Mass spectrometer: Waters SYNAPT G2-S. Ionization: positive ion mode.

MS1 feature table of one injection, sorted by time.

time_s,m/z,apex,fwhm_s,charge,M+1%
116,425.104,2.6e3,34,-,-
116,225.124,2.5e3,34,-,-
116,440.155,2.5e3,41,-,-
116,206.118,2.2e3,43,-,-
116,299.110,2.1e3,29,-,-
116,230.118,2.1e3,26,-,-
116,208.134,2.1e3,16,-,-
116,294.133,1.6e3,29,-,-
120,234.077,3.5e3,26,-,-
120,381.079,3.4e3,58,-,-
120,163.040,3.4e3,29,-,-
120,250.109,3.2e3,24,-,-
120,286.073,3.1e3,41,-,-
120,218.082,3.1e3,34,-,-
120,267.084,2.9e3,29,-,-
120,266.102,2.9e3,21,-,-
120,269.150,2.9e3,38,-,-
120,236.128,2.9e3,24,-,-
120,216.102,2.9e3,29,-,-
120,280.117,2.7e3,55,-,-
120,183.114,2.7e3,21,-,-
120,187.109,2.5e3,67,-,-
120,437.105,2.4e3,45,-,-
120,199.095,2.4e3,33,-,-
120,227.090,2.3e3,29,-,-
120,169.050,2.2e3,24,-,-
120,285.094,2.2e3,16,-,-
120,422.143,2.2e3,16,-,-
120,249.122,2.1e3,24,-,-
120,252.123,2.0e3,50,-,-
120,282.133,2.0e3,33,-,-
120,265.068,1.9e3,24,-,-
120,215.140,1.9e3,21,-,-
120,250.070,1.8e3,38,-,-
123,304.121,3.4e3,24,-,-
123,289.125,3.2e3,21,-,-
123,278.102,3.1e3,33,-,-
123,202.086,3.1e3,38,-,-
123,232.097,3.0e3,34,-,-
123,286.109,2.9e3,33,-,-
123,467.188,2.7e3,38,-,-
123,382.113,2.4e3,24,-,-
123,410.108,2.3e3,26,-,-
123,246.113,2.2e3,24,-,-
123,234.113,2.2e3,33,-,-
123,215.089,2.1e3,34,-,-
123,441.138,2.1e3,50,-,-
123,122.027,2.1e3,38,-,-
123,181.049,2.0e3,29,-,-
128,197.080,3.1e3,38,-,-
128,205.085,3.0e3,29,-,-
128,181.086,2.8e3,41,-,-
128,285.130,2.8e3,34,-,-
128,121.066,2.6e3,17,-,-
128,429.172,2.5e3,34,-,-
128,274.109,2.3e3,29,-,-
128,443.188,2.3e3,36,-,-
128,306.137,2.2e3,43,-,-
128,276.122,2.1e3,26,-,-
128,467.116,1.4e3,29,-,-
132,235.058,2.9e3,26,-,-
132,165.091,2.3e3,50,-,-
132,369.115,2.2e3,41,-,-
132,273.076,2.1e3,38,-,-
132,227.139,1.9e3,34,-,-
132,290.103,1.7e3,38,-,-
137,253.105,2.3e3,38,-,-
140,453.100,2.7e3,50,-,-
145,549.120,2.7e3,29,-,-
145,355.135,2.5e3,33,-,-
145,182.058,1.8e3,107,-,-
145,189.128,1.7e3,29,-,-
145,353.156,1.6e3,34,-,-
145,131.051,1.6e3,53,-,-
145,249.147,9.1e2,66,-,-
149,209.079,3.1e3,24,-,-
149,469.203,3.1e3,38,-,-
149,453.136,2.5e3,41,-,-
149,443.153,1.3e3,37,-,-
149,332.113,1.1e3,32,-,-
149,419.093,1.1e3,37,-,-
152,277.105,3.2e3,16,-,-
152,263.089,2.9e3,41,-,-
152,309.131,2.7e3,44,-,-
152,463.121,2.5e3,24,-,-
152,203.070,1.9e3,42,-,-
152,465.136,1.9e3,25,-,-
152,465.172,1.5e3,25,-,-
157,373.147,3.1e3,75,-,-
157,306.098,2.4e3,17,-,-
157,172.976,2.3e3,13,-,-
157,121.102,2.2e3,20,-,-
157,259.095,1.9e3,13,-,-
157,229.086,1.6e3,29,-,-
157,253.142,1.4e3,57,-,-
157,453.173,1.3e3,53,-,-
157,321.094,1.2e3,29,-,-
157,292.120,1.0e3,20,-,-
157,217.123,8.7e2,69,-,-
161,303.085,3.4e3,20,-,-
161,319.126,3.2e3,37,-,-
161,170.060,2.3e3,17,-,-
161,399.165,2.2e3,24,-,-
161,235.096,2.1e3,61,-,-
161,405.115,1.7e3,29,-,-
161,137.097,1.6e3,54,-,-
161,195.100,1.2e3,49,-,-
161,201.956,1.2e3,143,-,-
161,451.157,1.1e3,37,-,-
161,201.164,1.0e3,41,-,-
166,133.065,2.4e3,51,-,-
166,384.134,2.3e3,29,-,-
166,298.072,1.9e3,22,-,-
166,346.132,1.9e3,25,-,-
169,279.092,1.8e3,49,-,-
174,233.080,3.4e3,24,-,-
174,250.111,1.2e3,29,-,-
174,161.133,1.1e3,41,-,-
178,293.148,3.3e3,15,-,-
178,111.081,3.0e3,29,-,-
178,113.987,2.2e3,20,-,-
178,284.091,1.6e3,34,-,-
178,337.162,1.5e3,32,-,-
178,289.105,1.3e3,36,-,-
178,252.123,9.7e2,25,-,-
178,234.114,7.1e2,33,-,-
178,369.119,5.5e2,16,-,-
181,264.122,3.2e3,32,-,-
181,467.153,1.7e3,36,-,-
186,469.169,3.2e3,20,-,-
186,311.183,3.0e3,29,-,-
186,123.081,2.9e3,25,-,-
186,229.121,2.8e3,49,-,-
186,230.080,2.5e3,61,-,-
186,265.143,1.1e3,29,-,-
186,122.028,1.1e3,37,-,-
186,411.163,9.7e2,20,-,-
186,116.071,7.4e2,33,-,-
186,114.972,5.9e2,29,-,-
186,393.154,5.6e2,32,-,-
189,147.117,1.9e3,29,-,-
189,244.096,1.0e3,17,-,-
189,385.182,9.5e2,29,-,-
194,287.126,3.2e3,17,-,-
194,269.149,2.2e3,24,-,-
194,275.127,1.5e3,36,-,-
194,173.133,1.5e3,53,-,-
194,151.040,1.4e3,24,-,-
198,195.066,2.8e3,20,-,-
198,231.101,1.8e3,32,-,-
198,431.189,9.2e2,29,-,-
198,379.139,8.4e2,40,-,-
198,229.142,8.0e2,37,-,-
198,192.949,6.6e2,45,-,-
203,407.131,2.9e3,61,-,-
203,473.199,2.2e3,29,-,-
203,287.147,1.6e3,24,-,-
203,233.155,8.6e2,33,-,-
203,158.962,7.5e2,66,-,-
203,209.939,7.5e2,54,-,-
203,303.076,7.1e2,40,-,-
203,144.993,6.7e2,32,-,-
203,250.900,6.3e2,40,-,-
203,416.077,5.2e2,25,-,-
206,235.169,3.5e3,17,-,-
206,429.187,3.2e3,12,-,-
206,239.126,2.9e3,20,-,-
206,263.127,1.9e3,15,-,-
206,447.198,1.7e3,29,-,-
206,267.159,7.1e2,32,-,-
206,369.115,6.6e2,29,-,-
210,469.179,3.5e3,20,-,-
210,130.051,3.3e3,15,-,-
210,209.080,2.3e3,20,-,-
210,140.069,2.0e3,86,-,-
210,373.184,1.4e3,41,-,-
210,199.078,7.6e2,20,-,-
210,438.135,4.8e2,15,-,-
214,307.151,2.1e3,33,-,-
214,401.140,1.5e3,24,-,-
214,321.169,1.1e3,34,-,-
214,138.056,5.2e2,29,-,-
218,133.102,3.0e3,17,-,-
218,471.219,2.9e3,37,-,-
218,385.184,1.2e3,17,-,-
223,303.090,3.3e3,17,-,-
223,349.073,3.0e3,13,-,-
223,376.024,2.7e3,17,-,-
223,355.136,2.3e3,22,-,-
223,455.086,1.7e3,29,-,-
223,167.975,1.4e3,37,-,-
223,126.948,1.4e3,37,-,-
223,333.099,1.2e3,32,-,-
223,221.117,1.1e3,57,-,-
223,507.240,1.1e3,17,-,-
223,232.997,9.9e2,40,-,-
223,214.987,8.2e2,41,-,-
223,110.976,8.0e2,20,-,-
226,223.097,2.7e3,25,-,-
226,171.081,2.5e3,25,-,-
